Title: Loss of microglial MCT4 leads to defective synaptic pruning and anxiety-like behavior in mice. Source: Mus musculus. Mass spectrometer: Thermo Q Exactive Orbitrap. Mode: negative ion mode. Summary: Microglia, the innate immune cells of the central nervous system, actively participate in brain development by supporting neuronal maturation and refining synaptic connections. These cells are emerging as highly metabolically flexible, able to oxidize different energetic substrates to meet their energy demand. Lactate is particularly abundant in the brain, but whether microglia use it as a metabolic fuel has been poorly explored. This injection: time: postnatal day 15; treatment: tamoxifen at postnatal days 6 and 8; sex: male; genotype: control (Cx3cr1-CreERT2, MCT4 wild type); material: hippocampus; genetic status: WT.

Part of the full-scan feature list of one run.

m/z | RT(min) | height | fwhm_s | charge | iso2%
149.009 | 3.20 | 2.3e4 | 7 | - | -
177.041 | 3.20 | 1.9e4 | 8 | - | -
96.019 | 3.20 | 1.7e4 | 6 | - | -
109.998 | 3.20 | 1.6e4 | 7 | - | -
362.285 | 3.20 | 1.4e4 | 13 | - | -
77.013 | 3.20 | 1.4e4 | 12 | - | -
145.027 | 3.20 | 1.2e4 | 18 | - | -
306.200 | 3.20 | 1.2e4 | 21 | - | -
105.008 | 3.20 | 1.2e4 | 10 | - | -
105.019 | 3.20 | 1.1e4 | 8 | - | -
126.029 | 3.20 | 1.1e4 | 33 | - | -
100.014 | 3.20 | 1.1e4 | 4 | - | -
100.002 | 3.20 | 1.1e4 | 28 | - | -
133.027 | 3.20 | 1.0e4 | 8 | - | -
170.010 | 3.20 | 9.8e3 | 9 | - | -
145.038 | 3.20 | 9.7e3 | 5 | - | -
109.014 | 3.20 | 8.6e3 | 10 | - | -
139.025 | 3.20 | 8.6e3 | 6 | - | -
176.020 | 3.20 | 7.7e3 | 5 | - | -
148.038 | 3.20 | 7.7e3 | 6 | - | -
201.052 | 3.20 | 7.6e3 | 6 | - | -
142.023 | 3.20 | 6.7e3 | 17 | - | -
125.017 | 3.20 | 6.5e3 | 8 | - | -
125.053 | 3.20 | 6.0e3 | 4 | - | -
110.034 | 3.21 | 6.0e4 | 35 | - | -
82.028 | 3.21 | 5.5e4 | 35 | - | -
82.039 | 3.21 | 5.0e4 | 35 | - | -
106.043 | 3.21 | 3.3e4 | 10 | - | -
125.034 | 3.21 | 1.5e4 | 5 | - | -
178.061 | 3.21 | 1.2e4 | 33 | - | -
84.019 | 3.21 | 9.7e3 | 31 | - | -
140.009 | 3.21 | 8.4e3 | 6 | - | -
179.056 | 3.21 | 7.7e3 | 18 | - | -
98.034 | 3.22 | 2.5e4 | 5 | - | -
134.058 | 3.22 | 1.8e4 | 16 | - | -
158.071 | 3.22 | 1.6e4 | 24 | - | -
236.096 | 3.22 | 1.3e4 | 25 | - | -
278.116 | 3.22 | 1.0e4 | 11 | - | -
170.071 | 3.22 | 8.6e3 | 8 | - | -
223.037 | 3.22 | 8.4e3 | 7 | - | -
618.484 | 3.23 | 8.9e3 | 31 | - | -
359.295 | 3.24 | 4.5e4 | 2 | - | -
166.015 | 3.24 | 1.8e4 | 9 | - | -
154.027 | 3.24 | 1.5e4 | 2 | - | -
295.264 | 3.24 | 1.1e4 | 2 | - | -
226.073 | 3.24 | 9.6e3 | 8 | - | -
172.050 | 3.24 | 8.2e3 | 8 | - | -
131.060 | 3.24 | 6.9e3 | 20 | - | -
111.055 | 3.24 | 6.9e3 | 5 | - | -
113.034 | 3.24 | 6.6e3 | 4 | - | -
222.120 | 3.24 | 6.5e3 | 5 | - | -
108.055 | 3.25 | 2.3e4 | 35 | - | -
93.044 | 3.25 | 9.3e3 | 19 | - | -
112.014 | 3.25 | 6.4e3 | 8 | - | -
222.078 | 3.27 | 9.2e3 | 20 | - | -
242.985 | 3.27 | 8.7e3 | 20 | - | -
230.104 | 3.27 | 7.3e3 | 8 | - | -
241.108 | 3.27 | 7.3e3 | 3 | - | -
85.028 | 3.27 | 7.1e3 | 11 | - | -
239.092 | 3.27 | 6.6e3 | 11 | - | -
214.109 | 3.27 | 6.6e3 | 8 | - | -
73.028 | 3.27 | 6.4e3 | 3 | - | -
792.545 | 3.27 | 6.3e3 | 2 | - | -
216.052 | 3.27 | 6.2e3 | 3 | - | -
375.318 | 3.27 | 5.4e3 | 5 | - | -
106.037 | 3.28 | 8.9e4 | 2 | - | -
125.899 | 3.28 | 1.5e4 | 10 | - | -
441.262 | 3.28 | 1.5e4 | 11 | - | -
340.203 | 3.28 | 1.1e4 | 25 | - | -
99.044 | 3.28 | 7.5e3 | 3 | - | -
74.023 | 3.28 | 6.3e3 | 3 | - | -
121.028 | 3.28 | 5.5e4 | 9 | - | -
443.242 | 3.28 | 5.1e4 | 36 | - | -
588.341 | 3.28 | 1.7e4 | 18 | - | -
641.570 | 3.28 | 1.1e4 | 26 | - | -
736.492 | 3.28 | 9.2e3 | 15 | - | -
152.001 | 3.28 | 9.2e3 | 10 | - | -
276.054 | 3.28 | 8.3e3 | 5 | - | -
237.098 | 3.28 | 7.5e3 | 4 | - | -
536.407 | 3.29 | 1.0e4 | 25 | - | -
187.097 | 3.29 | 8.7e3 | 14 | - | -
723.516 | 3.29 | 8.1e3 | 3 | - | -
193.072 | 3.29 | 7.8e3 | 15 | - | -
156.000 | 3.29 | 7.7e3 | 5 | - | -
112.987 | 3.29 | 7.2e3 | 4 | - | -
81.044 | 3.30 | 1.3e4 | 33 | - | -
115.002 | 3.30 | 7.0e3 | 5 | - | -
157.086 | 3.30 | 5.0e3 | 2 | - | -
149.046 | 3.31 | 5.6e4 | 35 | - | -
128.011 | 3.31 | 3.3e4 | 7 | - | -
199.073 | 3.31 | 3.0e4 | 33 | - | -
131.043 | 3.31 | 2.3e4 | 17 | - | -
119.047 | 3.31 | 1.9e4 | 6 | - | -
210.041 | 3.31 | 1.2e4 | 5 | - | -
154.040 | 3.31 | 1.2e4 | 18 | - | -
174.030 | 3.31 | 1.2e4 | 5 | - | -
115.029 | 3.31 | 1.2e4 | 19 | - | -
197.046 | 3.31 | 1.1e4 | 17 | - | -
173.057 | 3.31 | 1.1e4 | 16 | - | -
215.068 | 3.31 | 9.8e3 | 20 | - | -
250.084 | 3.31 | 8.7e3 | 24 | - | -
206.046 | 3.31 | 8.2e3 | 5 | - | -
214.036 | 3.31 | 7.9e3 | 5 | - | -
188.020 | 3.31 | 6.1e3 | 4 | - | -
235.073 | 3.31 | 8.2e3 | 6 | - | -
170.010 | 3.31 | 7.7e3 | 3 | - | -
156.019 | 3.31 | 7.7e3 | 5 | - | -
590.338 | 3.32 | 8.3e3 | 6 | - | -
227.092 | 3.32 | 5.9e3 | 4 | - | -
325.184 | 3.33 | 9.8e4 | 40 | - | -
163.061 | 3.33 | 9.2e4 | 16 | - | -
136.050 | 3.33 | 8.4e4 | 16 | - | -
105.044 | 3.33 | 7.7e4 | 17 | - | -
148.050 | 3.33 | 7.5e4 | 16 | - | -
136.890 | 3.33 | 7.3e4 | 6 | - | -
198.078 | 3.33 | 7.2e4 | 16 | - | -
213.089 | 3.33 | 6.8e4 | 16 | - | -
121.028 | 3.33 | 5.7e4 | 3 | - | -
225.089 | 3.33 | 5.5e4 | 16 | - | -
339.199 | 3.33 | 5.1e4 | 31 | - | -
150.066 | 3.33 | 4.8e4 | 16 | - | -
587.338 | 3.33 | 4.6e4 | 17 | - | -
173.082 | 3.33 | 4.6e4 | 16 | - | -
146.071 | 3.33 | 4.6e4 | 18 | - | -
175.061 | 3.33 | 4.6e4 | 16 | - | -
161.082 | 3.33 | 4.4e4 | 16 | - | -
297.152 | 3.33 | 4.3e4 | 25 | 1 | -
200.093 | 3.33 | 4.3e4 | 16 | - | -
138.066 | 3.33 | 4.1e4 | 35 | - | -
174.077 | 3.33 | 4.1e4 | 16 | - | -
180.033 | 3.33 | 4.0e4 | 24 | - | -
96.055 | 3.33 | 3.8e4 | 26 | - | -
160.062 | 3.33 | 3.8e4 | 35 | - | -
293.179 | 3.33 | 3.7e4 | 17 | - | -
211.073 | 3.33 | 3.6e4 | 8 | - | -
80.024 | 3.33 | 3.5e4 | 33 | - | -
134.071 | 3.33 | 3.3e4 | 17 | - | -
205.072 | 3.33 | 3.3e4 | 33 | - | -
135.970 | 3.33 | 3.3e4 | 37 | - | -
212.093 | 3.33 | 3.2e4 | 16 | - | -
237.089 | 3.33 | 3.1e4 | 13 | - | -
210.078 | 3.33 | 2.9e4 | 16 | - | -
188.093 | 3.33 | 2.9e4 | 16 | - | -
115.013 | 3.33 | 2.8e4 | 6 | - | -
227.104 | 3.33 | 2.8e4 | 10 | - | -
148.061 | 3.33 | 2.8e4 | 16 | - | -
252.100 | 3.33 | 2.7e4 | 16 | - | -
168.988 | 3.33 | 2.7e4 | 43 | - | -
183.067 | 3.33 | 2.7e4 | 16 | - | -
187.073 | 3.33 | 2.6e4 | 16 | - | -
202.072 | 3.33 | 2.6e4 | 16 | - | -
162.066 | 3.33 | 2.3e4 | 16 | - | -
162.077 | 3.33 | 2.3e4 | 16 | - | -
214.073 | 3.33 | 2.3e4 | 14 | - | -
201.088 | 3.33 | 2.2e4 | 12 | - | -
189.077 | 3.33 | 2.2e4 | 33 | - | -
190.072 | 3.33 | 2.2e4 | 9 | - | -
239.104 | 3.33 | 2.2e4 | 16 | - | -
119.060 | 3.33 | 2.0e4 | 16 | - | -
165.077 | 3.33 | 1.9e4 | 12 | - | -
611.383 | 3.33 | 1.9e4 | 23 | - | -
176.057 | 3.33 | 1.7e4 | 27 | - | -
152.045 | 3.33 | 1.7e4 | 6 | - | -
264.100 | 3.33 | 1.6e4 | 16 | - | -
240.100 | 3.33 | 1.6e4 | 24 | - | -
238.084 | 3.33 | 1.6e4 | 25 | - | -
229.084 | 3.33 | 1.5e4 | 12 | - | -
224.093 | 3.33 | 1.5e4 | 17 | - | -
119.043 | 3.33 | 1.5e4 | 16 | - | -
569.328 | 3.33 | 1.5e4 | 3 | - | -
204.088 | 3.33 | 1.4e4 | 26 | - | -
228.088 | 3.33 | 1.4e4 | 19 | - | -
191.093 | 3.33 | 1.3e4 | 14 | - | -
176.093 | 3.33 | 1.3e4 | 16 | - | -
129.044 | 3.33 | 1.3e4 | 8 | - | -
251.105 | 3.33 | 1.2e4 | 35 | - | -
151.061 | 3.33 | 1.2e4 | 28 | - | -
243.099 | 3.33 | 1.2e4 | 33 | - | -
160.070 | 3.33 | 1.2e4 | 30 | - | -
236.068 | 3.33 | 1.2e4 | 4 | - | -
427.321 | 3.33 | 1.2e4 | 4 | - | -
140.045 | 3.33 | 1.1e4 | 37 | - | -
254.116 | 3.33 | 1.1e4 | 10 | - | -
241.084 | 3.33 | 1.1e4 | 34 | - | -
152.001 | 3.33 | 1.1e4 | 17 | - | -
174.066 | 3.33 | 1.1e4 | 12 | - | -
215.104 | 3.33 | 1.1e4 | 27 | - | -
195.066 | 3.33 | 1.1e4 | 14 | - | -
92.032 | 3.33 | 1.1e4 | 17 | - | -
255.100 | 3.33 | 9.8e3 | 7 | - | -
214.109 | 3.33 | 9.6e3 | 7 | - | -
255.087 | 3.33 | 9.5e3 | 28 | - | -
108.032 | 3.33 | 9.5e3 | 24 | - | -
407.264 | 3.33 | 9.4e3 | 15 | - | -
528.309 | 3.33 | 9.3e3 | 7 | - | -
234.975 | 3.33 | 9.3e3 | 15 | - | -
201.052 | 3.33 | 9.0e3 | 10 | - | -
149.082 | 3.33 | 8.9e3 | 26 | - | -
239.068 | 3.33 | 8.9e3 | 4 | - | -
367.214 | 3.33 | 8.8e3 | 14 | - | -
204.052 | 3.33 | 8.8e3 | 13 | - | -
451.324 | 3.33 | 8.7e3 | 26 | - | -
369.268 | 3.33 | 8.4e3 | 9 | - | -
137.890 | 3.33 | 8.0e3 | 5 | - | -
701.538 | 3.33 | 7.9e3 | 9 | - | -
123.066 | 3.33 | 7.8e3 | 6 | - | -
212.068 | 3.33 | 7.6e3 | 3 | - | -
228.100 | 3.33 | 7.6e3 | 7 | - | -
192.077 | 3.33 | 7.4e3 | 6 | - | -
216.088 | 3.34 | 1.4e4 | 16 | - | -
203.056 | 3.37 | 8.7e3 | 9 | - | -
116.933 | 3.38 | 1.8e4 | 4 | - | -
125.899 | 3.38 | 1.7e4 | 6 | - | -
794.546 | 3.38 | 9.5e3 | 19 | - | -
199.097 | 3.38 | 8.0e3 | 9 | - | -
189.088 | 3.38 | 7.2e3 | 6 | - | -
158.059 | 3.38 | 5.9e3 | 3 | - | -
173.065 | 3.39 | 1.0e4 | 33 | - | -
105.008 | 3.39 | 7.4e3 | 7 | - | -
112.014 | 3.39 | 7.3e3 | 6 | - | -
139.025 | 3.39 | 6.6e3 | 5 | - | -
110.043 | 3.39 | 6.5e3 | 5 | - | -
99.990 | 3.39 | 6.3e3 | 5 | - | -
453.270 | 3.41 | 8.0e3 | 11 | - | -
276.053 | 3.41 | 6.3e3 | 5 | - | -
589.335 | 3.42 | 2.1e4 | 17 | 1 | -
703.552 | 3.42 | 9.5e3 | 2 | - | -
485.270 | 3.42 | 8.9e3 | 23 | - | -
369.257 | 3.42 | 8.6e3 | 36 | - | -
547.421 | 3.42 | 8.1e3 | 28 | - | -
763.510 | 3.42 | 5.8e3 | 11 | - | -
227.040 | 3.43 | 5.8e3 | 4 | - | -
192.077 | 3.44 | 7.1e3 | 4 | - | -
121.028 | 3.46 | 5.1e4 | 9 | - | -
174.066 | 3.46 | 7.2e3 | 15 | - | -
235.073 | 3.46 | 7.2e3 | 5 | - | -
528.308 | 3.46 | 7.1e3 | 2 | - | -
679.506 | 3.46 | 7.0e3 | 4 | - | -
524.277 | 3.46 | 6.6e3 | 4 | - | -
133.990 | 3.48 | 8.8e3 | 41 | - | -
273.134 | 3.48 | 8.2e3 | 22 | - | -
107.036 | 3.49 | 4.3e4 | 37 | - | -
523.348 | 3.49 | 1.6e4 | 4 | - | -
589.468 | 3.49 | 1.5e4 | 4 | - | -
341.222 | 3.49 | 1.0e4 | 3 | - | -
199.097 | 3.49 | 8.1e3 | 8 | - | -
237.053 | 3.49 | 7.7e3 | 6 | - | -
191.093 | 3.49 | 7.2e3 | 15 | - | -
195.066 | 3.49 | 6.9e3 | 8 | - | -
236.069 | 3.49 | 6.6e3 | 5 | - | -
254.115 | 3.49 | 6.1e3 | 4 | - | -
445.371 | 3.49 | 7.4e4 | 3 | 1 | -
567.535 | 3.49 | 4.6e4 | 3 | 1 | -
757.656 | 3.49 | 2.7e4 | 4 | 1 | -
393.296 | 3.49 | 1.4e4 | 34 | - | -
149.993 | 3.49 | 9.0e3 | 7 | - | -
343.285 | 3.49 | 8.6e3 | 2 | - | -
319.240 | 3.50 | 9.0e4 | 3 | 1 | 24
329.269 | 3.50 | 5.7e4 | 3 | 1 | -
70.816 | 3.50 | 1.5e4 | 3 | - | -
80.915 | 3.50 | 1.0e4 | 31 | - | -
78.917 | 3.50 | 9.7e3 | 22 | - | -
213.015 | 3.50 | 8.3e3 | 41 | - | -
203.093 | 3.50 | 7.3e3 | 6 | - | -
187.097 | 3.50 | 6.8e3 | 5 | - | -
242.985 | 3.50 | 6.8e3 | 8 | - | -
110.974 | 3.50 | 6.5e3 | 10 | - | -
157.086 | 3.50 | 6.1e3 | 4 | - | -
369.267 | 3.50 | 4.9e3 | 4 | - | -
105.008 | 3.51 | 8.2e3 | 4 | - | -
204.052 | 3.51 | 7.4e3 | 7 | - | -
105.019 | 3.51 | 6.8e3 | 18 | - | -
343.170 | 3.52 | 3.4e4 | 20 | - | -
84.007 | 3.52 | 2.1e4 | 6 | - | -
137.890 | 3.52 | 8.8e3 | 5 | - | -
122.071 | 3.52 | 7.8e3 | 3 | - | -
227.092 | 3.52 | 6.5e3 | 6 | - | -
313.164 | 3.52 | 6.4e3 | 7 | - | -
113.034 | 3.52 | 6.2e3 | 3 | - | -
267.143 | 3.52 | 6.1e3 | 4 | - | -
579.356 | 3.52 | 5.7e3 | 8 | - | -
73.028 | 3.52 | 5.4e3 | 3 | - | -
121.028 | 3.53 | 5.4e4 | 3 | - | -
326.187 | 3.53 | 1.8e4 | 25 | - | -
513.358 | 3.53 | 7.8e3 | 7 | - | -
160.867 | 3.53 | 6.6e3 | 2 | - | -
193.072 | 3.53 | 6.4e3 | 5 | - | -
109.014 | 3.53 | 5.9e3 | 4 | - | -
255.087 | 3.53 | 8.0e3 | 9 | - | -
169.086 | 3.53 | 7.8e3 | 5 | - | -
228.100 | 3.53 | 7.5e3 | 12 | - | -
167.020 | 3.54 | 7.8e3 | 10 | - | -
149.034 | 3.54 | 6.8e3 | 13 | - | -
133.027 | 3.54 | 6.1e3 | 6 | - | -
85.028 | 3.54 | 5.8e3 | 2 | - | -
106.043 | 3.56 | 2.8e4 | 10 | - | -
121.028 | 3.59 | 4.8e4 | 4 | - | -
227.040 | 3.59 | 6.8e3 | 6 | - | -
239.092 | 3.59 | 5.9e3 | 2 | - | -
242.985 | 3.59 | 5.1e3 | 2 | - | -
106.037 | 3.60 | 4.3e4 | 9 | - | -
453.271 | 3.60 | 7.0e3 | 8 | - | -
407.264 | 3.60 | 6.6e3 | 5 | - | -
117.054 | 3.60 | 4.7e3 | 4 | - | -
234.975 | 3.61 | 6.4e3 | 5 | - | -
157.086 | 3.61 | 5.6e3 | 4 | - | -
409.311 | 3.61 | 4.6e4 | 2 | - | -
677.549 | 3.62 | 8.0e4 | 19 | - | -
121.028 | 3.62 | 5.2e4 | 2 | - | -
276.029 | 3.62 | 2.7e4 | 5 | - | -
342.176 | 3.62 | 1.6e4 | 19 | - | -
279.029 | 3.62 | 1.2e4 | 5 | - | -
112.986 | 3.62 | 1.1e4 | 13 | - | -
513.358 | 3.62 | 8.4e3 | 5 | - | -
403.288 | 3.62 | 7.4e3 | 4 | - | -
248.034 | 3.62 | 6.3e3 | 2 | - | -
221.103 | 3.62 | 6.0e3 | 3 | - | -
125.059 | 3.62 | 5.8e3 | 5 | - | -
118.917 | 3.64 | 1.8e4 | 6 | - | -
222.120 | 3.64 | 8.6e3 | 18 | - | -
278.116 | 3.64 | 7.4e3 | 7 | - | -
536.407 | 3.64 | 7.0e3 | 8 | - | -
241.120 | 3.64 | 6.4e3 | 5 | - | -
287.113 | 3.64 | 5.7e3 | 3 | - | -
119.035 | 3.64 | 5.6e4 | 35 | - | -
121.039 | 3.64 | 3.0e4 | 35 | - | -
84.027 | 3.64 | 2.3e4 | 8 | - | -
165.040 | 3.64 | 1.7e4 | 4 | - | -
266.116 | 3.64 | 1.2e4 | 33 | - | -
135.055 | 3.64 | 1.2e4 | 10 | - | -
179.056 | 3.64 | 9.9e3 | 13 | - | -
255.100 | 3.64 | 7.7e3 | 7 | - | -
136.862 | 3.64 | 7.0e3 | 8 | - | -
137.890 | 3.64 | 6.9e3 | 5 | - | -
164.082 | 3.64 | 6.7e3 | 7 | - | -
187.097 | 3.64 | 6.5e3 | 6 | - | -
180.032 | 3.65 | 1.4e4 | 4 | - | -
122.974 | 3.65 | 9.2e3 | 6 | - | -
117.044 | 3.65 | 8.5e3 | 6 | - | -
215.104 | 3.65 | 7.5e3 | 4 | - | -
176.093 | 3.65 | 7.1e3 | 3 | - | -
254.116 | 3.65 | 7.0e3 | 2 | - | -
176.020 | 3.65 | 6.9e3 | 6 | - | -
241.108 | 3.65 | 6.5e3 | 4 | - | -
818.590 | 3.65 | 6.4e3 | 7 | - | -
121.028 | 3.66 | 5.1e4 | 2 | - | -
158.870 | 3.66 | 1.0e4 | 16 | - | -
114.008 | 3.68 | 1.7e4 | 5 | - | -
155.035 | 3.69 | 1.0e5 | 2 | - | -
145.014 | 3.69 | 9.9e4 | 2 | - | -
156.030 | 3.69 | 6.8e4 | 3 | - | -
146.035 | 3.69 | 6.4e4 | 3 | - | -
103.016 | 3.69 | 5.9e4 | 2 | - | -
80.000 | 3.69 | 5.8e4 | 2 | - | -
142.015 | 3.69 | 5.7e4 | 3 | - | -
169.051 | 3.69 | 4.5e4 | 5 | - | -
171.030 | 3.69 | 4.1e4 | 3 | - | -
128.011 | 3.69 | 3.7e4 | 2 | - | -
679.547 | 3.69 | 3.5e4 | 19 | - | -
172.025 | 3.69 | 3.5e4 | 2 | - | -
198.041 | 3.69 | 3.4e4 | 2 | - | -
157.014 | 3.69 | 3.4e4 | 2 | - | -
188.057 | 3.69 | 3.2e4 | 5 | - | -
123.018 | 3.69 | 2.9e4 | 5 | - | -
150.030 | 3.69 | 2.9e4 | 2 | - | -
132.030 | 3.69 | 2.9e4 | 3 | - | -
135.019 | 3.69 | 2.6e4 | 3 | - | -
223.073 | 3.69 | 2.6e4 | 2 | - | -
160.025 | 3.69 | 2.5e4 | 4 | - | -
195.041 | 3.69 | 2.5e4 | 2 | - | -
148.014 | 3.69 | 2.5e4 | 2 | - | -
194.046 | 3.69 | 2.5e4 | 2 | - | -
183.030 | 3.69 | 2.4e4 | 3 | - | -
166.015 | 3.69 | 2.4e4 | 2 | - | -
169.014 | 3.69 | 2.4e4 | 2 | - | -
160.050 | 3.69 | 2.4e4 | 15 | - | -
158.010 | 3.69 | 2.4e4 | 2 | - | -
209.057 | 3.69 | 2.4e4 | 2 | - | -
129.032 | 3.69 | 2.2e4 | 2 | - | -
175.025 | 3.69 | 2.2e4 | 2 | - | -
212.057 | 3.69 | 2.2e4 | 2 | - | -
181.051 | 3.69 | 2.1e4 | 2 | - | -
154.027 | 3.69 | 2.1e4 | 2 | - | -
132.006 | 3.69 | 2.0e4 | 2 | - | -
213.052 | 3.69 | 1.9e4 | 4 | - | -
121.003 | 3.69 | 1.8e4 | 2 | - | -
169.038 | 3.69 | 1.8e4 | 2 | - | -
221.057 | 3.69 | 1.8e4 | 2 | - | -
161.009 | 3.69 | 1.7e4 | 2 | - | -
128.024 | 3.69 | 1.7e4 | 2 | - | -
148.025 | 3.69 | 1.7e4 | 2 | - | -
227.068 | 3.69 | 1.6e4 | 7 | - | -
155.022 | 3.69 | 1.6e4 | 4 | - | -
225.052 | 3.69 | 1.5e4 | 2 | - | -
190.036 | 3.69 | 1.5e4 | 7 | - | -
199.036 | 3.69 | 1.4e4 | 7 | - | -
189.041 | 3.69 | 1.4e4 | 5 | - | -
202.036 | 3.69 | 1.3e4 | 2 | - | -
210.041 | 3.69 | 1.3e4 | 2 | - | -
145.027 | 3.69 | 1.3e4 | 5 | - | -
